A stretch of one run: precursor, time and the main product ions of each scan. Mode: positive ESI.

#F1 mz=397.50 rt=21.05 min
Vs (> 60 %): 57.0701, 59.0606, 132.0031, 137.0084, 153.0033
S (25–60 %): 71.0855, 80.9551, 149.0233, 152.0192, 244.0925

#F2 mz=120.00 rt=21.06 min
Vs (> 60 %): 59.0493, 65.0387, 100.0790
S (25–60 %): 55.0545, 58.0289, 58.0653
M (5–25 %): 59.0731, 62.9292, 69.0699, 79.0590

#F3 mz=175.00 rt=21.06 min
Vs (> 60 %): 65.0387, 79.0590, 149.0233
S (25–60 %): 62.9292, 70.0288, 95.0534, 113.0344, 121.0284, 138.9926, 163.0388

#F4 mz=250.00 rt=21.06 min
Vs (> 60 %): 69.9923, 113.0344, 200.0663, 244.0925
S (25–60 %): 70.0287, 182.0559
M (5–25 %): 149.0232, 156.0402, 226.0820, 245.0962

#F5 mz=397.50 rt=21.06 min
Vs (> 60 %): 57.0701, 59.0606, 80.9551, 132.0031, 137.0084, 152.0192, 153.0033
S (25–60 %): 71.0855, 149.0232, 244.0925

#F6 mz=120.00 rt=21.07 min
Vs (> 60 %): 59.0493, 65.0387, 100.0790
S (25–60 %): 55.0545, 58.0290, 58.0653, 59.0732
M (5–25 %): 62.9292, 69.0699, 98.9875

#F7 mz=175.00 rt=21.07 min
Vs (> 60 %): 65.0387, 79.0589, 149.0233
S (25–60 %): 62.9292, 95.0534, 113.0344, 121.0283, 138.9926, 163.0388
M (5–25 %): 64.9273

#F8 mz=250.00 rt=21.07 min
Vs (> 60 %): 69.9923, 113.0344, 200.0663, 244.0925
S (25–60 %): 70.0287, 182.0559
M (5–25 %): 156.0402, 226.0819, 245.0962
W (≤ 5 %): 114.0378

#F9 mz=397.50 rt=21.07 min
Vs (> 60 %): 57.0701, 59.0606, 80.9552, 132.0031, 137.0084, 153.0033, 244.0926
S (25–60 %): 71.0855, 149.0233, 152.0192

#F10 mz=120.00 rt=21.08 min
Vs (> 60 %): 59.0493, 65.0387
S (25–60 %): 55.0545, 58.0290, 58.0654, 100.0790
M (5–25 %): 59.0732, 67.0543, 69.0699, 79.0590

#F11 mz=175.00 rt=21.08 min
Vs (> 60 %): 65.0387, 79.0590, 149.0233
S (25–60 %): 51.0233, 62.9292, 95.0534, 113.0345, 121.0284, 138.9926, 163.0388

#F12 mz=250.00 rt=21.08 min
Vs (> 60 %): 69.9924, 113.0344, 200.0664, 244.0925
S (25–60 %): 70.0287, 182.0559
M (5–25 %): 156.0402, 226.0820, 245.0963
W (≤ 5 %): 201.0703

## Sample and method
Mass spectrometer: Q Exactive HF-X
Study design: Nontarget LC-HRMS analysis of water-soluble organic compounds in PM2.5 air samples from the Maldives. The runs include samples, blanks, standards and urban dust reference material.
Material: retention time index standard mix
Extract: water (water-soluble organic compounds)
Run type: standard
Title: MCOH LC-Orbitrap HRMS ESI+ WSOC Dataset
Repository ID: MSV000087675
